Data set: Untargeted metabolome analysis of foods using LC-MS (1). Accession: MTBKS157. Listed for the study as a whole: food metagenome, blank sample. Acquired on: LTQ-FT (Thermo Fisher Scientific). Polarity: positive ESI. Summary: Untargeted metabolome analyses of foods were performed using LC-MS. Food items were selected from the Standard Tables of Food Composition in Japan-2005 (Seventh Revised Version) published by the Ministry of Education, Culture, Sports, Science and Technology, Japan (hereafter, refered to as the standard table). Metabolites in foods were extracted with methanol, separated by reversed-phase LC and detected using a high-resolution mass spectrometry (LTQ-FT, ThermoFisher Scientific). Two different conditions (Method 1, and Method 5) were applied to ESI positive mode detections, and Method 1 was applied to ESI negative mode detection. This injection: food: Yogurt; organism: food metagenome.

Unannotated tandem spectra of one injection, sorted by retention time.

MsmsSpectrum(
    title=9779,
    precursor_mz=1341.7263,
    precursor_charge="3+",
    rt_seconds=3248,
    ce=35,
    peak_list=[
    (1913.747, 999),
    (1928.440, 209),
    (1954.264, 209),
    (1963.983, 230),
    (1967.619, 186),
    (1973.201, 733),
    (1981.976, 217),
    (1983.520, 375),
    (1990.859, 283),
    (1994.207, 331)
]
)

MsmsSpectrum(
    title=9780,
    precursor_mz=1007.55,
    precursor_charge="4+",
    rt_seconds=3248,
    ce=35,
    peak_list=[
    (968.216, 673),
    (969.469, 999),
    (979.437, 213),
    (989.773, 335),
    (1808.903, 227),
    (1944.042, 362),
    (1973.766, 217),
    (1994.001, 201),
    (1996.410, 315),
    (1997.236, 199)
]
)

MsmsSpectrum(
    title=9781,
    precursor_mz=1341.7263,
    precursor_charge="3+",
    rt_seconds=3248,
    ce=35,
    peak_list=[
    (1914.333, 332),
    (1935.095, 478),
    (1960.897, 297),
    (1977.240, 582),
    (1984.039, 179),
    (1987.430, 179),
    (1988.251, 176),
    (1990.622, 999),
    (1995.714, 175),
    (1997.163, 455)
]
)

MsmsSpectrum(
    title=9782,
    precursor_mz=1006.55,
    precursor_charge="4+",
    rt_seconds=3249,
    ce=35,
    peak_list=[
    (1882.219, 331),
    (1932.616, 472),
    (1937.185, 325),
    (1938.741, 331),
    (1976.345, 389),
    (1980.110, 533),
    (1981.275, 368),
    (1994.241, 453),
    (1995.537, 999),
    (1997.178, 391)
]
)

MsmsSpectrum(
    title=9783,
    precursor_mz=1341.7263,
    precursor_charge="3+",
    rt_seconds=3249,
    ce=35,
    peak_list=[
    (1909.253, 40),
    (1914.608, 35),
    (1941.643, 52),
    (1965.176, 493),
    (1972.763, 45),
    (1975.062, 53),
    (1978.538, 122),
    (1986.034, 999),
    (1995.852, 24),
    (1998.319, 100)
]
)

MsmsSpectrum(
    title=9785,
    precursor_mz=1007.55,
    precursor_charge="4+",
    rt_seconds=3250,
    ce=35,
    peak_list=[
    (968.464, 557),
    (969.641, 637),
    (989.848, 228),
    (1758.328, 174),
    (1976.512, 219),
    (1980.095, 999),
    (1986.198, 836),
    (1988.005, 174),
    (1990.044, 327),
    (1994.918, 681)
]
)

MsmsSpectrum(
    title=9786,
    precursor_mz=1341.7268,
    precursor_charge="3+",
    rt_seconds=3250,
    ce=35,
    peak_list=[
    (1919.176, 104),
    (1934.834, 58),
    (1955.546, 58),
    (1968.265, 60),
    (1970.066, 307),
    (1978.474, 74),
    (1991.469, 999),
    (1994.333, 71),
    (1996.677, 102),
    (1998.651, 146)
]
)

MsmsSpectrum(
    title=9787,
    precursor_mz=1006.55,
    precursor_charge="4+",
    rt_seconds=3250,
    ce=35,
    peak_list=[
    (1840.922, 149),
    (1894.405, 260),
    (1925.848, 999),
    (1967.316, 403),
    (1971.843, 340),
    (1985.461, 494),
    (1988.133, 559),
    (1993.730, 185),
    (1996.560, 153),
    (1998.376, 579)
]
)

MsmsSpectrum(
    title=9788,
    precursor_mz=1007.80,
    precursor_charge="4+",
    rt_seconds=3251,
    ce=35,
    peak_list=[
    (968.308, 494),
    (969.240, 999),
    (970.005, 924),
    (990.382, 727),
    (1057.493, 280),
    (1935.760, 299),
    (1955.390, 412),
    (1969.512, 462),
    (1990.188, 437),
    (1992.518, 476)
]
)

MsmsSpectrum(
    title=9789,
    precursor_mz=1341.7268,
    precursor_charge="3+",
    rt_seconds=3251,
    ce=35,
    peak_list=[
    (1889.864, 235),
    (1896.875, 191),
    (1949.051, 193),
    (1960.521, 210),
    (1979.070, 282),
    (1981.644, 999),
    (1990.056, 332),
    (1992.338, 182),
    (1995.621, 307),
    (1997.578, 311)
]
)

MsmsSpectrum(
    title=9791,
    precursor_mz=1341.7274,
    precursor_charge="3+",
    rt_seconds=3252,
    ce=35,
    peak_list=[
    (1892.143, 422),
    (1951.341, 442),
    (1972.620, 442),
    (1980.033, 443),
    (1980.906, 747),
    (1989.987, 627),
    (1992.094, 416),
    (1993.833, 999),
    (1994.951, 574),
    (1999.044, 680)
]
)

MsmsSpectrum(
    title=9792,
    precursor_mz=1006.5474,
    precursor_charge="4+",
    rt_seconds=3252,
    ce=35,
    peak_list=[
    (1911.134, 450),
    (1924.987, 255),
    (1970.512, 531),
    (1975.712, 374),
    (1984.630, 598),
    (1988.207, 268),
    (1989.454, 999),
    (1990.295, 283),
    (1992.116, 429),
    (1996.341, 766)
]
)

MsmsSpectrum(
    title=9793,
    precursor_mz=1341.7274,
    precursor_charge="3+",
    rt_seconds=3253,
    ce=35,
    peak_list=[
    (1969.063, 780),
    (1972.304, 401),
    (1974.116, 907),
    (1976.814, 999),
    (1980.694, 301),
    (1984.543, 707),
    (1985.493, 464),
    (1988.561, 737),
    (1998.112, 859),
    (1999.231, 334)
]
)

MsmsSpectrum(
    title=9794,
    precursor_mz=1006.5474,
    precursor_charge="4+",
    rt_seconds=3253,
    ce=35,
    peak_list=[
    (968.520, 423),
    (969.805, 999),
    (990.134, 519),
    (1032.691, 107),
    (1057.520, 154),
    (1484.132, 108),
    (1485.044, 153),
    (1974.589, 122),
    (1983.458, 97),
    (1991.715, 129)
]
)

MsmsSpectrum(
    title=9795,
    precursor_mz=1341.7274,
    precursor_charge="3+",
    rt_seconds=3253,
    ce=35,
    peak_list=[
    (1484.012, 171),
    (1484.717, 220),
    (1775.734, 175),
    (1936.020, 86),
    (1940.206, 98),
    (1956.734, 417),
    (1970.466, 237),
    (1976.026, 141),
    (1985.550, 756),
    (1996.164, 999)
]
)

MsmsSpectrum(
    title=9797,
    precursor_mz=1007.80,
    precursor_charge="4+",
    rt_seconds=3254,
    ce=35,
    peak_list=[
    (968.248, 224),
    (969.130, 427),
    (969.872, 999),
    (990.104, 505),
    (1058.598, 239),
    (1484.837, 200),
    (1974.578, 217),
    (1991.432, 332),
    (1994.998, 709),
    (1997.461, 504)
]
)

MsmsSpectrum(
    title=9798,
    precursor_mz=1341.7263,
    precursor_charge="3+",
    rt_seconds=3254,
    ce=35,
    peak_list=[
    (1484.043, 858),
    (1484.951, 999),
    (1936.808, 459),
    (1950.688, 753),
    (1977.440, 539),
    (1987.611, 496),
    (1990.422, 495),
    (1994.160, 378),
    (1995.513, 392),
    (1996.592, 385)
]
)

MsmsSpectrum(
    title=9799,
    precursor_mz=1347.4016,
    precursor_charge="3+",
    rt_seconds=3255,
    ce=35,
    peak_list=[
    (1949.458, 348),
    (1951.750, 588),
    (1955.580, 135),
    (1973.523, 360),
    (1976.853, 214),
    (1978.412, 446),
    (1981.825, 333),
    (1986.181, 999),
    (1990.059, 661),
    (1994.496, 130)
]
)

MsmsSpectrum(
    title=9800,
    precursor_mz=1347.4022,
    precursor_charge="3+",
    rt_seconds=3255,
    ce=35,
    peak_list=[
    (1872.029, 389),
    (1883.048, 246),
    (1933.933, 125),
    (1935.365, 241),
    (1942.294, 446),
    (1954.907, 730),
    (1957.003, 999),
    (1970.038, 162),
    (1973.222, 488),
    (1987.109, 369)
]
)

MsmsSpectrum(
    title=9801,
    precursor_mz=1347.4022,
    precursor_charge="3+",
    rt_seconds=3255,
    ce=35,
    peak_list=[
    (1758.869, 315),
    (1944.315, 249),
    (1959.259, 392),
    (1977.106, 306),
    (1980.122, 362),
    (1984.182, 502),
    (1987.468, 975),
    (1988.434, 999),
    (1989.175, 952),
    (1993.607, 466)
]
)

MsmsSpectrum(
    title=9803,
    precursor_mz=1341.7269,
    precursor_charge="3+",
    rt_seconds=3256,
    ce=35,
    peak_list=[
    (1865.518, 826),
    (1876.191, 199),
    (1919.508, 206),
    (1925.980, 658),
    (1965.952, 315),
    (1973.391, 150),
    (1978.199, 125),
    (1988.158, 398),
    (1996.958, 125),
    (1998.930, 999)
]
)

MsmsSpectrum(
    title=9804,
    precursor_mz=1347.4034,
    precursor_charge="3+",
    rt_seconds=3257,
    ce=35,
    peak_list=[
    (1885.891, 597),
    (1940.267, 999),
    (1942.271, 320),
    (1944.081, 529),
    (1962.191, 238),
    (1976.020, 272),
    (1986.296, 245),
    (1989.320, 561),
    (1991.791, 218),
    (1999.446, 160)
]
)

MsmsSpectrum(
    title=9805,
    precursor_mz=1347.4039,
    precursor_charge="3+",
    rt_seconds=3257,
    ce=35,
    peak_list=[
    (1918.402, 423),
    (1942.299, 668),
    (1948.421, 607),
    (1949.073, 536),
    (1957.344, 387),
    (1972.964, 368),
    (1978.852, 613),
    (1996.520, 498),
    (1997.380, 904),
    (1999.303, 999)
]
)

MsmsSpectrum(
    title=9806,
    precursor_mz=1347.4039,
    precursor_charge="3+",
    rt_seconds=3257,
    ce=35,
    peak_list=[
    (1888.724, 340),
    (1901.475, 918),
    (1948.381, 278),
    (1963.394, 308),
    (1964.333, 200),
    (1973.398, 623),
    (1988.249, 182),
    (1989.946, 682),
    (1990.554, 952),
    (1993.848, 999)
]
)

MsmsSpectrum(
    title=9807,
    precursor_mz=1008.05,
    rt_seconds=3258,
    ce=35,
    peak_list=[
    (342.308, 198),
    (583.330, 321),
    (682.405, 525),
    (781.602, 437),
    (809.130, 259),
    (879.349, 367),
    (908.442, 999),
    (963.708, 297),
    (979.441, 460),
    (990.371, 549)
]
)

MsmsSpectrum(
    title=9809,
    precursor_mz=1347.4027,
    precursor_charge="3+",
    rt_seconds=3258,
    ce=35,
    peak_list=[
    (1887.510, 105),
    (1927.664, 216),
    (1939.125, 226),
    (1959.133, 469),
    (1964.078, 694),
    (1973.494, 114),
    (1981.128, 999),
    (1991.887, 145),
    (1992.676, 353),
    (1996.452, 128)
]
)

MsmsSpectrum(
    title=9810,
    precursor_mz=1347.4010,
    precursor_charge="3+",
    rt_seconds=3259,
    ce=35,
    peak_list=[
    (1872.822, 111),
    (1876.312, 270),
    (1905.934, 194),
    (1936.422, 257),
    (1963.209, 197),
    (1967.286, 325),
    (1974.601, 184),
    (1976.277, 587),
    (1985.787, 999),
    (1998.030, 119)
]
)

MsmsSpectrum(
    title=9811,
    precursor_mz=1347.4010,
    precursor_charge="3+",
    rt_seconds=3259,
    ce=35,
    peak_list=[
    (1909.145, 97),
    (1911.796, 88),
    (1917.619, 613),
    (1942.118, 999),
    (1943.675, 168),
    (1952.644, 485),
    (1982.594, 183),
    (1984.276, 214),
    (1993.562, 175),
    (1999.232, 80)
]
)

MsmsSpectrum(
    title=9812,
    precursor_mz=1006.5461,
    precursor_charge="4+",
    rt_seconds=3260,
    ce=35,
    peak_list=[
    (583.532, 377),
    (979.772, 365),
    (1899.195, 999),
    (1921.916, 516),
    (1940.718, 655),
    (1971.207, 991),
    (1981.177, 896),
    (1983.883, 263),
    (1985.524, 382),
    (1988.394, 526)
]
)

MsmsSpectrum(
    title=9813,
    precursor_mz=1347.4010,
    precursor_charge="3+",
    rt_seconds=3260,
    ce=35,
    peak_list=[
    (1876.356, 135),
    (1927.998, 142),
    (1938.568, 100),
    (1940.803, 353),
    (1953.662, 110),
    (1961.558, 998),
    (1982.513, 139),
    (1989.276, 999),
    (1998.396, 160),
    (1999.731, 96)
]
)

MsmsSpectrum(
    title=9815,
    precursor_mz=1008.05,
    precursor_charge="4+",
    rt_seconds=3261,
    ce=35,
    peak_list=[
    (908.578, 109),
    (965.480, 111),
    (968.661, 703),
    (969.928, 999),
    (971.244, 109),
    (989.711, 172),
    (990.418, 370),
    (1032.617, 155),
    (1033.628, 116),
    (1989.376, 130)
]
)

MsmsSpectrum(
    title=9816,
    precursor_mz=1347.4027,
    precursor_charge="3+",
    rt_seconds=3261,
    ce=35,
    peak_list=[
    (1875.426, 325),
    (1907.734, 927),
    (1921.307, 597),
    (1977.552, 432),
    (1980.781, 999),
    (1981.740, 821),
    (1982.719, 469),
    (1984.497, 471),
    (1989.257, 549),
    (1993.451, 543)
]
)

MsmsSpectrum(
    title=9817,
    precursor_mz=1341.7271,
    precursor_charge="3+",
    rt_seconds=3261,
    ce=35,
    peak_list=[
    (1939.026, 53),
    (1945.033, 46),
    (1959.040, 72),
    (1972.243, 131),
    (1973.002, 93),
    (1978.189, 185),
    (1982.077, 210),
    (1985.162, 999),
    (1989.398, 52),
    (1992.685, 384)
]
)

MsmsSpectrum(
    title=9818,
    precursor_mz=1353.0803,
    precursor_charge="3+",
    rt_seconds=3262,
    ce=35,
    peak_list=[
    (1856.985, 999),
    (1892.736, 890),
    (1903.865, 298),
    (1921.474, 275),
    (1936.546, 371),
    (1942.341, 490),
    (1943.105, 729),
    (1954.927, 329),
    (1980.596, 312),
    (1981.949, 652)
]
)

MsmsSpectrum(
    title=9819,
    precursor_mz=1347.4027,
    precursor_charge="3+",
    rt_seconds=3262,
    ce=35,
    peak_list=[
    (1474.668, 75),
    (1935.760, 123),
    (1948.278, 159),
    (1963.233, 91),
    (1968.453, 229),
    (1975.785, 171),
    (1986.810, 270),
    (1988.808, 137),
    (1994.039, 150),
    (1998.207, 999)
]
)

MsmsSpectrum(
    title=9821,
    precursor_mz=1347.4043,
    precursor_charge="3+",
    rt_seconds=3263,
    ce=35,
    peak_list=[
    (1843.386, 253),
    (1901.594, 428),
    (1916.903, 277),
    (1918.136, 338),
    (1973.722, 625),
    (1980.222, 489),
    (1985.283, 566),
    (1994.735, 662),
    (1996.641, 999),
    (1997.340, 597)
]
)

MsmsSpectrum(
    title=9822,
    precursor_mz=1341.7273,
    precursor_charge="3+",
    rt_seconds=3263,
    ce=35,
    peak_list=[
    (1926.986, 420),
    (1932.584, 581),
    (1945.885, 310),
    (1972.096, 433),
    (1974.675, 322),
    (1976.445, 583),
    (1978.132, 349),
    (1987.265, 276),
    (1994.723, 536),
    (1999.035, 999)
]
)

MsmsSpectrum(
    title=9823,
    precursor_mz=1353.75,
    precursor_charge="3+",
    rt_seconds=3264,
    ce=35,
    peak_list=[
    (1880.179, 36),
    (1902.025, 26),
    (1905.451, 40),
    (1916.484, 45),
    (1974.198, 63),
    (1982.622, 27),
    (1986.533, 22),
    (1991.258, 999),
    (1992.922, 83),
    (1994.267, 47)
]
)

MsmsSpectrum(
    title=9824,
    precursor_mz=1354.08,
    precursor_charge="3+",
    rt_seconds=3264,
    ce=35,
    peak_list=[
    (1914.166, 999),
    (1959.712, 380),
    (1977.743, 520),
    (1979.066, 297),
    (1984.116, 370),
    (1985.764, 528),
    (1990.740, 384),
    (1992.122, 624),
    (1998.474, 327),
    (1999.905, 493)
]
)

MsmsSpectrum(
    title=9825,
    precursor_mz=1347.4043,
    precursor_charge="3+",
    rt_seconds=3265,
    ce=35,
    peak_list=[
    (1258.938, 241),
    (1887.706, 265),
    (1896.424, 310),
    (1904.851, 280),
    (1931.045, 220),
    (1942.025, 282),
    (1970.508, 222),
    (1974.572, 369),
    (1986.746, 999),
    (1994.246, 417)
]
)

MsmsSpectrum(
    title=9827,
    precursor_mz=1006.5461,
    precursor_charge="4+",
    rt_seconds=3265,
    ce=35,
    peak_list=[
    (1899.703, 494),
    (1928.180, 84),
    (1930.306, 251),
    (1935.452, 137),
    (1967.596, 988),
    (1973.556, 138),
    (1979.260, 999),
    (1985.073, 94),
    (1988.365, 379),
    (1996.891, 177)
]
)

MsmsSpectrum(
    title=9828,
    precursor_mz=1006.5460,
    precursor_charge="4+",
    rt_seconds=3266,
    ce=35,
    peak_list=[
    (1866.638, 290),
    (1934.651, 197),
    (1946.658, 222),
    (1954.014, 182),
    (1973.655, 190),
    (1981.880, 466),
    (1989.123, 551),
    (1995.117, 187),
    (1996.095, 999),
    (1999.266, 676)
]
)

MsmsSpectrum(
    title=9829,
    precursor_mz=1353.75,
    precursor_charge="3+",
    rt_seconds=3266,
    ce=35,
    peak_list=[
    (1856.891, 135),
    (1886.470, 129),
    (1911.730, 120),
    (1930.183, 97),
    (1947.321, 170),
    (1955.492, 257),
    (1959.755, 96),
    (1983.440, 999),
    (1991.640, 203),
    (1998.422, 463)
]
)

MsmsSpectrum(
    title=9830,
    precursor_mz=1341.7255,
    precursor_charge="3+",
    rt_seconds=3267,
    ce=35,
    peak_list=[
    (1863.894, 148),
    (1929.349, 164),
    (1930.950, 999),
    (1958.574, 138),
    (1972.078, 368),
    (1979.050, 539),
    (1986.674, 147),
    (1989.939, 859),
    (1994.695, 232),
    (1995.504, 119)
]
)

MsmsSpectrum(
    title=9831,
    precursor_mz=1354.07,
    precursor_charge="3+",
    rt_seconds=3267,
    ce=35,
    peak_list=[
    (1339.800, 284),
    (1887.016, 236),
    (1903.058, 744),
    (1903.797, 365),
    (1921.810, 430),
    (1932.633, 999),
    (1957.835, 429),
    (1987.719, 278),
    (1992.953, 246),
    (1994.618, 239)
]
)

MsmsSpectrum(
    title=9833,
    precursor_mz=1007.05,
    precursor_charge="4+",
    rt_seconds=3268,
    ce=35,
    peak_list=[
    (1838.497, 41),
    (1937.907, 345),
    (1946.463, 112),
    (1970.651, 43),
    (1975.930, 93),
    (1983.033, 136),
    (1984.044, 618),
    (1991.002, 999),
    (1996.643, 386),
    (1999.033, 125)
]
)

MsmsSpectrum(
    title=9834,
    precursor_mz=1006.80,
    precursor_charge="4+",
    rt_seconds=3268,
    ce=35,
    peak_list=[
    (1956.521, 191),
    (1957.820, 294),
    (1967.909, 999),
    (1975.320, 466),
    (1978.125, 174),
    (1982.715, 561),
    (1985.117, 362),
    (1987.824, 799),
    (1998.216, 119),
    (1999.116, 195)
]
)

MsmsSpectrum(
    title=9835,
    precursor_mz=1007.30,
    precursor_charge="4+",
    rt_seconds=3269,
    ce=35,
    peak_list=[
    (967.882, 284),
    (968.968, 268),
    (969.603, 170),
    (989.594, 178),
    (1918.619, 440),
    (1923.754, 249),
    (1988.810, 559),
    (1991.391, 215),
    (1996.000, 999),
    (1998.206, 194)
]
)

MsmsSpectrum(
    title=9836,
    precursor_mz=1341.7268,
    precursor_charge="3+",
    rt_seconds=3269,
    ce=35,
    peak_list=[
    (1764.115, 216),
    (1931.602, 999),
    (1937.020, 244),
    (1950.070, 160),
    (1974.995, 451),
    (1975.862, 539),
    (1980.192, 150),
    (1990.188, 211),
    (1997.973, 509),
    (1999.036, 479)
]
)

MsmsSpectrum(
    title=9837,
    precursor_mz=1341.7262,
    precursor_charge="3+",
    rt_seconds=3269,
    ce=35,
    peak_list=[
    (1483.881, 191),
    (1916.155, 81),
    (1918.733, 113),
    (1945.609, 105),
    (1967.759, 129),
    (1971.113, 999),
    (1981.878, 215),
    (1996.265, 202),
    (1997.037, 78),
    (1998.804, 328)
]
)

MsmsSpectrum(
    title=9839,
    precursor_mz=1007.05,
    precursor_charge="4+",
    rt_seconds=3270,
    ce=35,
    peak_list=[
    (1883.165, 346),
    (1922.347, 509),
    (1943.052, 683),
    (1944.774, 595),
    (1954.301, 318),
    (1955.791, 999),
    (1968.051, 421),
    (1984.176, 461),
    (1995.291, 473),
    (1996.422, 399)
]
)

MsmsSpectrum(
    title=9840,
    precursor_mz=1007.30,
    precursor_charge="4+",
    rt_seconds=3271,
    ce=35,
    peak_list=[
    (1906.639, 99),
    (1923.437, 260),
    (1930.879, 100),
    (1940.521, 409),
    (1962.839, 112),
    (1964.640, 999),
    (1970.799, 113),
    (1985.202, 99),
    (1995.421, 76),
    (1997.344, 675)
]
)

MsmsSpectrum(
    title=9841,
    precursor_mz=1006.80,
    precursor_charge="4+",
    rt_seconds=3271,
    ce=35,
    peak_list=[
    (1225.902, 255),
    (1909.831, 754),
    (1919.971, 259),
    (1921.162, 358),
    (1934.495, 369),
    (1947.130, 295),
    (1973.560, 999),
    (1988.514, 393),
    (1991.058, 870),
    (1998.235, 669)
]
)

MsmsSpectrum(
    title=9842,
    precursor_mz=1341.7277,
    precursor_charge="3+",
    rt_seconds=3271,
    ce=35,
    peak_list=[
    (1881.515, 371),
    (1906.407, 235),
    (1949.713, 340),
    (1963.218, 298),
    (1980.037, 189),
    (1983.175, 999),
    (1985.702, 401),
    (1987.219, 367),
    (1990.818, 545),
    (1996.548, 465)
]
)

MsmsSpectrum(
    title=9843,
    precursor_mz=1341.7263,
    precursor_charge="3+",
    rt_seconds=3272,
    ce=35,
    peak_list=[
    (1483.940, 632),
    (1775.189, 385),
    (1925.945, 422),
    (1933.803, 784),
    (1956.069, 459),
    (1973.760, 531),
    (1984.335, 999),
    (1991.215, 429),
    (1995.428, 694),
    (1999.797, 431)
]
)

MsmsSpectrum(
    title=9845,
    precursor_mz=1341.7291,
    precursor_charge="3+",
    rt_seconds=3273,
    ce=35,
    peak_list=[
    (1844.696, 294),
    (1866.206, 219),
    (1867.429, 498),
    (1930.095, 682),
    (1938.911, 204),
    (1942.621, 999),
    (1972.398, 220),
    (1980.134, 285),
    (1983.023, 304),
    (1994.853, 690)
]
)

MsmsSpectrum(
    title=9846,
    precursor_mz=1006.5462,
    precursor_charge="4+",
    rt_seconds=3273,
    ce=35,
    peak_list=[
    (1937.932, 424),
    (1943.194, 999),
    (1954.733, 625),
    (1969.748, 380),
    (1973.113, 500),
    (1977.830, 461),
    (1979.142, 351),
    (1992.535, 390),
    (1993.685, 432),
    (1998.262, 435)
]
)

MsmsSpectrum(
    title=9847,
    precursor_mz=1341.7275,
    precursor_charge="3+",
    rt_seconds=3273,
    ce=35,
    peak_list=[
    (1919.213, 62),
    (1950.556, 56),
    (1953.605, 102),
    (1971.689, 155),
    (1972.933, 189),
    (1980.539, 177),
    (1985.063, 55),
    (1986.804, 50),
    (1989.776, 65),
    (1995.395, 999)
]
)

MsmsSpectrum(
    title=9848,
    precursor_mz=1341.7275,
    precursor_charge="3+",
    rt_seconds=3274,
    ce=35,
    peak_list=[
    (1841.635, 574),
    (1933.176, 803),
    (1978.961, 754),
    (1980.061, 876),
    (1982.853, 679),
    (1985.776, 596),
    (1986.629, 999),
    (1991.089, 734),
    (1991.831, 612),
    (1996.295, 597)
]
)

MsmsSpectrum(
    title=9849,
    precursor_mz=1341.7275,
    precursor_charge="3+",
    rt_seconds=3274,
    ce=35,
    peak_list=[
    (1434.517, 197),
    (1483.738, 146),
    (1484.362, 285),
    (1902.783, 667),
    (1934.167, 459),
    (1937.902, 650),
    (1941.304, 153),
    (1952.201, 275),
    (1963.740, 243),
    (1989.441, 999)
]
)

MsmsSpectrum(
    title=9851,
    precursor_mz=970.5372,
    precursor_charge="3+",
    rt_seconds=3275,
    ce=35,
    peak_list=[
    (576.614, 204),
    (859.779, 228),
    (880.044, 169),
    (931.707, 999),
    (941.102, 421),
    (1029.454, 297),
    (1084.636, 292),
    (1235.341, 625),
    (1340.176, 493),
    (1340.888, 502)
]
)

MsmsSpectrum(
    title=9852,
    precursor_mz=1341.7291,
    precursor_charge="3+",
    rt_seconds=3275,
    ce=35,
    peak_list=[
    (1829.461, 644),
    (1871.161, 999),
    (1911.410, 709),
    (1944.003, 552),
    (1967.568, 414),
    (1968.911, 979),
    (1987.658, 520),
    (1993.752, 775),
    (1996.208, 424),
    (1999.141, 461)
]
)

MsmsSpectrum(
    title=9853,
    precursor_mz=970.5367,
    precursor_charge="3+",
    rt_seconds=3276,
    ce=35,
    peak_list=[
    (859.624, 172),
    (931.531, 999),
    (941.102, 288),
    (997.603, 183),
    (1029.449, 263),
    (1084.773, 180),
    (1235.156, 328),
    (1340.315, 748),
    (1996.923, 746),
    (1997.789, 307)
]
)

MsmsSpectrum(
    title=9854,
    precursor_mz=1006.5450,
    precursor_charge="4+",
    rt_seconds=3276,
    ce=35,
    peak_list=[
    (969.608, 239),
    (989.966, 145),
    (1926.021, 308),
    (1933.532, 152),
    (1954.203, 211),
    (1957.767, 472),
    (1976.353, 198),
    (1990.152, 999),
    (1994.730, 244),
    (1998.573, 463)
]
)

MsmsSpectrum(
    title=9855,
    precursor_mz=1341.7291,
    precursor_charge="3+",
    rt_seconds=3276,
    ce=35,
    peak_list=[
    (1902.433, 99),
    (1936.635, 195),
    (1942.735, 103),
    (1945.618, 189),
    (1960.125, 346),
    (1961.838, 999),
    (1967.356, 136),
    (1983.727, 395),
    (1991.171, 248),
    (1996.680, 267)
]
)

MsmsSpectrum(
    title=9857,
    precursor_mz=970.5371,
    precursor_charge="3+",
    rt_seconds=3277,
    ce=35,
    peak_list=[
    (730.971, 163),
    (859.579, 206),
    (931.550, 999),
    (941.048, 357),
    (1029.599, 326),
    (1151.850, 151),
    (1192.615, 189),
    (1235.149, 491),
    (1340.268, 841),
    (1974.290, 480)
]
)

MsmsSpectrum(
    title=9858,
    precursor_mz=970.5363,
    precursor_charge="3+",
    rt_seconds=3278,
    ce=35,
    peak_list=[
    (731.086, 149),
    (859.555, 168),
    (931.637, 999),
    (941.201, 496),
    (997.954, 154),
    (1029.484, 253),
    (1084.725, 175),
    (1192.489, 139),
    (1235.391, 570),
    (1340.508, 943)
]
)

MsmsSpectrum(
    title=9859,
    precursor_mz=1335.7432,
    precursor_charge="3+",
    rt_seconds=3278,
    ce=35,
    peak_list=[
    (1924.123, 668),
    (1937.120, 760),
    (1946.098, 469),
    (1966.076, 763),
    (1972.200, 190),
    (1973.221, 999),
    (1989.257, 185),
    (1996.418, 949),
    (1998.167, 776),
    (1998.868, 217)
]
)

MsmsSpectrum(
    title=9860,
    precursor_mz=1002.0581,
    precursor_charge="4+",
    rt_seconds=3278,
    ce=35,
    peak_list=[
    (969.448, 178),
    (1941.795, 139),
    (1944.672, 311),
    (1950.093, 234),
    (1966.180, 160),
    (1973.513, 473),
    (1984.783, 425),
    (1985.430, 169),
    (1991.874, 283),
    (1996.895, 999)
]
)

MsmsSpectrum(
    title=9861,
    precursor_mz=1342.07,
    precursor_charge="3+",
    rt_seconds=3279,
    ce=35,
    peak_list=[
    (1404.186, 185),
    (1893.361, 940),
    (1900.422, 330),
    (1902.807, 323),
    (1926.274, 268),
    (1946.692, 513),
    (1964.458, 925),
    (1969.370, 203),
    (1971.402, 999),
    (1992.008, 290)
]
)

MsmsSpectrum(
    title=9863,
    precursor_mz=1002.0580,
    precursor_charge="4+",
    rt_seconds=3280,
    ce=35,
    peak_list=[
    (1908.591, 37),
    (1912.469, 30),
    (1932.125, 138),
    (1936.550, 41),
    (1958.276, 63),
    (1966.773, 333),
    (1979.074, 37),
    (1986.740, 999),
    (1988.257, 90),
    (1990.561, 181)
]
)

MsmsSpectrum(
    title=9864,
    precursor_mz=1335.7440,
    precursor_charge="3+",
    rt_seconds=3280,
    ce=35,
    peak_list=[
    (1918.380, 167),
    (1945.660, 204),
    (1946.537, 158),
    (1972.329, 712),
    (1974.137, 358),
    (1982.316, 187),
    (1983.214, 999),
    (1994.041, 139),
    (1997.265, 115),
    (1998.316, 125)
]
)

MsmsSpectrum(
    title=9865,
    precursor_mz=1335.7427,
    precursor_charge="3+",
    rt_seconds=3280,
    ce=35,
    peak_list=[
    (1893.892, 364),
    (1930.125, 203),
    (1956.237, 261),
    (1957.168, 291),
    (1959.453, 325),
    (1962.610, 216),
    (1966.995, 156),
    (1969.121, 168),
    (1992.074, 822),
    (1999.814, 999)
]
)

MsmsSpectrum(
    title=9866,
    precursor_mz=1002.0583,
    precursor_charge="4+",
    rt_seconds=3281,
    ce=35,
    peak_list=[
    (1848.905, 760),
    (1864.230, 739),
    (1905.418, 419),
    (1948.984, 394),
    (1984.316, 410),
    (1985.410, 314),
    (1992.026, 426),
    (1995.156, 449),
    (1996.213, 999),
    (1998.526, 354)
]
)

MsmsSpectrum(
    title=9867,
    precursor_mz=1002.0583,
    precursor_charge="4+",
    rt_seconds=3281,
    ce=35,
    peak_list=[
    (1868.550, 449),
    (1890.289, 445),
    (1934.996, 373),
    (1936.337, 464),
    (1946.863, 791),
    (1953.486, 999),
    (1954.610, 280),
    (1980.552, 513),
    (1988.804, 777),
    (1992.887, 412)
]
)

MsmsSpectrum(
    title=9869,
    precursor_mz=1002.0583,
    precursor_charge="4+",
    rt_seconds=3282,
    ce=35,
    peak_list=[
    (956.512, 293),
    (968.121, 334),
    (1744.927, 999),
    (1869.998, 321),
    (1928.904, 310),
    (1934.723, 330),
    (1954.906, 329),
    (1963.894, 300),
    (1966.930, 619),
    (1990.111, 300)
]
)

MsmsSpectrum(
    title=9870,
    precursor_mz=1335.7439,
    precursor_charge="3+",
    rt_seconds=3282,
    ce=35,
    peak_list=[
    (1910.823, 626),
    (1937.992, 549),
    (1943.938, 538),
    (1973.661, 999),
    (1978.929, 239),
    (1980.224, 927),
    (1989.986, 815),
    (1994.353, 236),
    (1996.924, 722),
    (1998.433, 424)
]
)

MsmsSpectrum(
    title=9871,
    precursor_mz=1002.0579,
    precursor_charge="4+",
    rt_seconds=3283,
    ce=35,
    peak_list=[
    (1940.359, 550),
    (1941.363, 284),
    (1957.108, 999),
    (1958.461, 786),
    (1974.673, 366),
    (1991.745, 306),
    (1992.985, 198),
    (1993.819, 281),
    (1996.409, 585),
    (1998.543, 254)
]
)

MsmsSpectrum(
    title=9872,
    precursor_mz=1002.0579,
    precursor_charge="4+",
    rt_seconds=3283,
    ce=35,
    peak_list=[
    (1813.316, 519),
    (1905.010, 698),
    (1937.799, 539),
    (1951.245, 331),
    (1957.089, 526),
    (1962.618, 708),
    (1968.562, 305),
    (1969.650, 999),
    (1979.154, 314),
    (1999.925, 577)
]
)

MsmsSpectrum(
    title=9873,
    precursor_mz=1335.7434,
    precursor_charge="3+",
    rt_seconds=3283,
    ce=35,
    peak_list=[
    (1947.867, 363),
    (1955.518, 365),
    (1963.242, 824),
    (1972.047, 238),
    (1976.376, 212),
    (1980.234, 999),
    (1980.946, 157),
    (1984.516, 197),
    (1993.026, 228),
    (1996.299, 235)
]
)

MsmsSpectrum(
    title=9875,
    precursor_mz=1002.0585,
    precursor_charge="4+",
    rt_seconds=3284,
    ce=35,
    peak_list=[
    (1926.850, 670),
    (1933.034, 300),
    (1958.408, 468),
    (1972.394, 999),
    (1977.471, 407),
    (1978.782, 626),
    (1986.863, 302),
    (1989.723, 441),
    (1996.036, 315),
    (1997.077, 404)
]
)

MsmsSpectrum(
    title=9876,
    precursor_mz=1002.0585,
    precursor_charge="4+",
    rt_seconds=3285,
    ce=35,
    peak_list=[
    (968.486, 403),
    (1032.636, 204),
    (1915.758, 341),
    (1947.329, 847),
    (1952.390, 242),
    (1955.859, 250),
    (1967.869, 999),
    (1968.637, 263),
    (1987.643, 400),
    (1996.006, 424)
]
)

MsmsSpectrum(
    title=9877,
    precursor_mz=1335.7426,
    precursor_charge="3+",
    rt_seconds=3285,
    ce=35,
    peak_list=[
    (1916.260, 602),
    (1917.553, 321),
    (1931.628, 999),
    (1942.841, 875),
    (1949.676, 301),
    (1952.374, 277),
    (1976.797, 610),
    (1985.443, 356),
    (1992.890, 514),
    (1998.911, 550)
]
)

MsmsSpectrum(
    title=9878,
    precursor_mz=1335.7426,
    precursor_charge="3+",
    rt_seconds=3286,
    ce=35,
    peak_list=[
    (1901.614, 664),
    (1907.138, 829),
    (1947.653, 349),
    (1951.963, 325),
    (1955.894, 360),
    (1967.942, 883),
    (1972.928, 999),
    (1973.898, 749),
    (1987.170, 800),
    (1996.320, 358)
]
)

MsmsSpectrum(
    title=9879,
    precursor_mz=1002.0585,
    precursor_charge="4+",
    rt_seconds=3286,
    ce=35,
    peak_list=[
    (1112.745, 256),
    (1918.397, 346),
    (1946.292, 789),
    (1949.659, 999),
    (1954.750, 311),
    (1963.066, 400),
    (1964.908, 556),
    (1972.695, 881),
    (1973.416, 371),
    (1990.307, 464)
]
)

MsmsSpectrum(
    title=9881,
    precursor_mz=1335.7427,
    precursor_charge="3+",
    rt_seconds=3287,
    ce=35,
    peak_list=[
    (1860.919, 296),
    (1895.172, 509),
    (1932.616, 246),
    (1951.020, 197),
    (1963.291, 193),
    (1964.983, 202),
    (1974.108, 243),
    (1978.536, 229),
    (1986.659, 999),
    (1996.659, 317)
]
)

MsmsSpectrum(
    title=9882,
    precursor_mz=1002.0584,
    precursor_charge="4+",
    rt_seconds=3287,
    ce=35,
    peak_list=[
    (1886.536, 223),
    (1890.642, 999),
    (1929.073, 270),
    (1931.010, 239),
    (1951.964, 381),
    (1960.075, 995),
    (1973.489, 190),
    (1977.676, 445),
    (1982.099, 158),
    (1995.042, 115)
]
)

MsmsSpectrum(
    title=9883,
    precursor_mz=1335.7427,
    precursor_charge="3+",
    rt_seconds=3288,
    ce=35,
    peak_list=[
    (1793.232, 201),
    (1890.312, 288),
    (1927.024, 242),
    (1948.025, 687),
    (1964.528, 999),
    (1971.958, 909),
    (1976.206, 444),
    (1984.849, 417),
    (1991.773, 566),
    (1994.248, 282)
]
)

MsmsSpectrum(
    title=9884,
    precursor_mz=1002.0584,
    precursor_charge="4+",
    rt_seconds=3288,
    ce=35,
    peak_list=[
    (1827.554, 117),
    (1926.573, 195),
    (1940.730, 99),
    (1971.519, 999),
    (1987.630, 310),
    (1988.289, 671),
    (1990.493, 322),
    (1991.831, 165),
    (1996.948, 135),
    (1998.388, 112)
]
)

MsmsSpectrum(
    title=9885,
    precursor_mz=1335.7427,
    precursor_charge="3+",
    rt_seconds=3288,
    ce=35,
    peak_list=[
    (1917.524, 163),
    (1927.604, 240),
    (1966.787, 218),
    (1968.476, 222),
    (1972.147, 225),
    (1981.466, 999),
    (1985.252, 174),
    (1987.639, 759),
    (1990.443, 412),
    (1999.204, 191)
]
)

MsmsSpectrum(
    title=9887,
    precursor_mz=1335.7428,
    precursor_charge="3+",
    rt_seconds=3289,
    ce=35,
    peak_list=[
    (1758.571, 999),
    (1916.137, 257),
    (1950.511, 341),
    (1959.415, 557),
    (1972.654, 540),
    (1984.020, 540),
    (1986.576, 195),
    (1992.030, 311),
    (1992.816, 426),
    (1993.922, 813)
]
)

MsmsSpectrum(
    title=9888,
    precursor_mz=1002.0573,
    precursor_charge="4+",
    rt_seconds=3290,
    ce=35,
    peak_list=[
    (968.247, 710),
    (969.450, 999),
    (1032.595, 233),
    (1484.694, 245),
    (1942.643, 299),
    (1957.811, 296),
    (1966.848, 293),
    (1973.595, 452),
    (1977.121, 346),
    (1983.550, 331)
]
)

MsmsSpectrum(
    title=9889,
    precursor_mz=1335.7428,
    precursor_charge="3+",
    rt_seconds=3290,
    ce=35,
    peak_list=[
    (1927.690, 999),
    (1972.782, 230),
    (1973.834, 329),
    (1975.961, 266),
    (1981.438, 172),
    (1984.371, 226),
    (1987.072, 342),
    (1993.635, 212),
    (1997.902, 136),
    (1999.455, 235)
]
)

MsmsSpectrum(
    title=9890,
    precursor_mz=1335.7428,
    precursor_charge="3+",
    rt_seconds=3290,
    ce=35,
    peak_list=[
    (1898.935, 164),
    (1908.341, 352),
    (1915.604, 281),
    (1924.393, 371),
    (1937.967, 282),
    (1941.719, 299),
    (1970.521, 209),
    (1972.406, 263),
    (1997.410, 999),
    (1999.365, 517)
]
)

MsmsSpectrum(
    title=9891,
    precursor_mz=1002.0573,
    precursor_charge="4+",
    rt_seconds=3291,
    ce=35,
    peak_list=[
    (1890.415, 985),
    (1917.960, 999),
    (1943.798, 459),
    (1953.688, 572),
    (1961.945, 368),
    (1965.664, 825),
    (1976.597, 483),
    (1992.800, 323),
    (1997.036, 400),
    (1998.172, 364)
]
)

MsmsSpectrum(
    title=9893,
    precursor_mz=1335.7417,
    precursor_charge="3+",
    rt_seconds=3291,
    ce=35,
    peak_list=[
    (1832.769, 105),
    (1887.987, 424),
    (1891.981, 292),
    (1931.318, 999),
    (1942.042, 144),
    (1950.636, 255),
    (1955.658, 279),
    (1958.433, 137),
    (1964.645, 173),
    (1971.313, 628)
]
)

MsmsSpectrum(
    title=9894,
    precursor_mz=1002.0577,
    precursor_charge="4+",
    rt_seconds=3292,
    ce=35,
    peak_list=[
    (1927.510, 803),
    (1967.046, 348),
    (1975.043, 762),
    (1976.301, 999),
    (1979.866, 327),
    (1987.684, 335),
    (1988.745, 669),
    (1989.406, 608),
    (1994.639, 360),
    (1996.432, 516)
]
)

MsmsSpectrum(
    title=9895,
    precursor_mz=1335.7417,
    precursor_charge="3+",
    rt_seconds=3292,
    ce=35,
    peak_list=[
    (1838.580, 941),
    (1840.164, 474),
    (1850.594, 999),
    (1910.326, 509),
    (1951.785, 625),
    (1976.262, 367),
    (1987.047, 441),
    (1987.839, 348),
    (1998.519, 649),
    (1999.220, 354)
]
)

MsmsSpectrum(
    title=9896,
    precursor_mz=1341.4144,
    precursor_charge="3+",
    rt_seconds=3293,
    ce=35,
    peak_list=[
    (1895.195, 229),
    (1898.486, 149),
    (1935.333, 164),
    (1951.065, 169),
    (1972.511, 129),
    (1982.864, 347),
    (1984.112, 327),
    (1988.156, 999),
    (1991.572, 406),
    (1994.830, 160)
]
)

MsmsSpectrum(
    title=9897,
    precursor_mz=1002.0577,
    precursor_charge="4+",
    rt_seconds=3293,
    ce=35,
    peak_list=[
    (968.532, 524),
    (969.786, 999),
    (1032.692, 227),
    (1039.700, 182),
    (1892.056, 174),
    (1959.077, 205),
    (1969.740, 203),
    (1989.400, 328),
    (1992.432, 523),
    (1995.888, 659)
]
)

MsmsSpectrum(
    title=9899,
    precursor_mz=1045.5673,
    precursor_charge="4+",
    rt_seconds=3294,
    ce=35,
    peak_list=[
    (1895.524, 120),
    (1928.924, 920),
    (1935.690, 287),
    (1942.338, 147),
    (1950.366, 268),
    (1969.309, 999),
    (1970.550, 627),
    (1982.248, 438),
    (1987.217, 173),
    (1997.661, 132)
]
)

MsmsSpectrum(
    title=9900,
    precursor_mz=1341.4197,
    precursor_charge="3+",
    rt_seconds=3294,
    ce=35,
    peak_list=[
    (1870.771, 321),
    (1886.819, 589),
    (1933.159, 299),
    (1943.284, 999),
    (1958.606, 377),
    (1962.734, 200),
    (1970.339, 269),
    (1988.010, 180),
    (1992.278, 286),
    (1998.088, 352)
]
)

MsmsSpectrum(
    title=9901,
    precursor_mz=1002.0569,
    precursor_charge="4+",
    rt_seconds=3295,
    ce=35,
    peak_list=[
    (968.232, 395),
    (969.645, 999),
    (1484.455, 111),
    (1879.324, 121),
    (1968.086, 142),
    (1972.605, 151),
    (1976.035, 212),
    (1986.354, 337),
    (1991.141, 273),
    (1999.570, 198)
]
)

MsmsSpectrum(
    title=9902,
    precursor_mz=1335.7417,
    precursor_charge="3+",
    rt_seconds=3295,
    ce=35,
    peak_list=[
    (1882.775, 394),
    (1944.334, 443),
    (1949.364, 422),
    (1955.074, 458),
    (1957.325, 302),
    (1967.080, 776),
    (1977.008, 422),
    (1978.503, 999),
    (1979.908, 414),
    (1993.011, 358)
]
)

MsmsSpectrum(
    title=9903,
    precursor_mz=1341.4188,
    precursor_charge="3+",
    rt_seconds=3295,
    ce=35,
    peak_list=[
    (1927.483, 781),
    (1933.252, 570),
    (1941.698, 431),
    (1954.109, 771),
    (1967.653, 999),
    (1971.337, 861),
    (1982.637, 572),
    (1985.406, 454),
    (1986.700, 910),
    (1992.718, 486)
]
)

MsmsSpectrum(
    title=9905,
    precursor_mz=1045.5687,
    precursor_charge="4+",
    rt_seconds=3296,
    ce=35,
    peak_list=[
    (1950.588, 104),
    (1958.466, 209),
    (1970.154, 139),
    (1972.384, 101),
    (1977.416, 192),
    (1980.328, 252),
    (1984.175, 270),
    (1987.661, 999),
    (1991.910, 125),
    (1997.863, 157)
]
)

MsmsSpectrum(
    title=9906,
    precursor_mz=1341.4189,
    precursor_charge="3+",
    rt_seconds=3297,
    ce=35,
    peak_list=[
    (1907.040, 475),
    (1937.335, 791),
    (1958.134, 534),
    (1960.505, 435),
    (1974.339, 280),
    (1988.854, 963),
    (1991.496, 627),
    (1993.745, 667),
    (1994.958, 276),
    (1996.027, 999)
]
)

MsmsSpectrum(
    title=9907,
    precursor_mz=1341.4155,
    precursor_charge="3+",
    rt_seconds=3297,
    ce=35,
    peak_list=[
    (1909.825, 382),
    (1936.110, 177),
    (1947.230, 111),
    (1958.358, 182),
    (1966.468, 571),
    (1987.722, 149),
    (1990.728, 127),
    (1992.953, 305),
    (1995.323, 381),
    (1998.629, 999)
]
)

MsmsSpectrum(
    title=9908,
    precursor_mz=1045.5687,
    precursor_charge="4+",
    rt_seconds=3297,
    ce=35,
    peak_list=[
    (968.013, 359),
    (989.801, 464),
    (1213.570, 466),
    (1930.467, 999),
    (1939.876, 446),
    (1959.999, 297),
    (1991.606, 495),
    (1994.750, 835),
    (1997.504, 337),
    (1998.330, 336)
]
)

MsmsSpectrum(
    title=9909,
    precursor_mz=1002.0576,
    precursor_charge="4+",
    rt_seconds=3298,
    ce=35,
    peak_list=[
    (968.415, 556),
    (969.631, 999),
    (1039.391, 162),
    (1917.652, 208),
    (1923.376, 199),
    (1944.570, 855),
    (1963.042, 442),
    (1990.832, 237),
    (1997.348, 351),
    (1999.868, 733)
]
)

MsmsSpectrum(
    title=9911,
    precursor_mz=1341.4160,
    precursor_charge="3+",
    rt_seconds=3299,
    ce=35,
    peak_list=[
    (1901.890, 145),
    (1934.499, 159),
    (1942.485, 163),
    (1947.357, 147),
    (1974.131, 256),
    (1979.444, 224),
    (1984.035, 795),
    (1987.186, 150),
    (1993.810, 150),
    (1996.446, 999)
]
)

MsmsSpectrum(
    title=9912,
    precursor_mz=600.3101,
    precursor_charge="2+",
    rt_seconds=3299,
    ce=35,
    peak_list=[
    (465.218, 662),
    (491.393, 361),
    (517.796, 182),
    (709.438, 766),
    (735.391, 999),
    (806.408, 265),
    (935.526, 280),
    (1034.560, 640),
    (1048.588, 202),
    (1049.651, 149)
]
)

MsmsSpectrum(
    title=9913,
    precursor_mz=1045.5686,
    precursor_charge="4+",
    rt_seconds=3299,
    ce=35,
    peak_list=[
    (1921.809, 239),
    (1933.069, 808),
    (1950.839, 861),
    (1952.528, 259),
    (1962.858, 187),
    (1966.932, 192),
    (1974.634, 887),
    (1977.422, 999),
    (1979.667, 355),
    (1989.501, 219)
]
)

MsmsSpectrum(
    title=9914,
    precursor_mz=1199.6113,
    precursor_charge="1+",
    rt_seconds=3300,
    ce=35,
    peak_list=[
    (491.361, 160),
    (570.361, 142),
    (709.374, 344),
    (735.457, 999),
    (806.481, 391),
    (905.384, 53),
    (935.514, 267),
    (1034.562, 804),
    (1049.549, 70),
    (1181.559, 82)
]
)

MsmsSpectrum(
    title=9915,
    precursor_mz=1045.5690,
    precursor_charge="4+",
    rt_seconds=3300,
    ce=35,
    peak_list=[
    (1887.243, 114),
    (1914.979, 81),
    (1923.936, 131),
    (1944.053, 121),
    (1964.462, 78),
    (1967.499, 74),
    (1976.521, 207),
    (1978.549, 104),
    (1988.109, 999),
    (1995.251, 514)
]
)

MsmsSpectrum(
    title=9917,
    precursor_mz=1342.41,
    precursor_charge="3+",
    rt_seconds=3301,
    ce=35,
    peak_list=[
    (1909.772, 192),
    (1968.011, 175),
    (1978.696, 394),
    (1982.002, 518),
    (1983.050, 164),
    (1984.710, 263),
    (1987.302, 167),
    (1991.232, 465),
    (1992.086, 162),
    (1996.165, 999)
]
)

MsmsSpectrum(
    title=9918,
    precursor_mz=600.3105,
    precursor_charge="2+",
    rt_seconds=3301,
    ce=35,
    peak_list=[
    (394.071, 185),
    (465.184, 499),
    (491.340, 519),
    (517.811, 162),
    (709.470, 915),
    (735.429, 999),
    (806.400, 262),
    (935.535, 260),
    (1034.558, 657),
    (1048.621, 265)
]
)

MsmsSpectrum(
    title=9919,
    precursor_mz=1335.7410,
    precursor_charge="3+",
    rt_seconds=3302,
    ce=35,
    peak_list=[
    (1871.185, 75),
    (1925.117, 70),
    (1952.588, 473),
    (1968.786, 361),
    (1981.676, 111),
    (1984.129, 116),
    (1991.724, 999),
    (1994.846, 225),
    (1996.659, 69),
    (1997.291, 77)
]
)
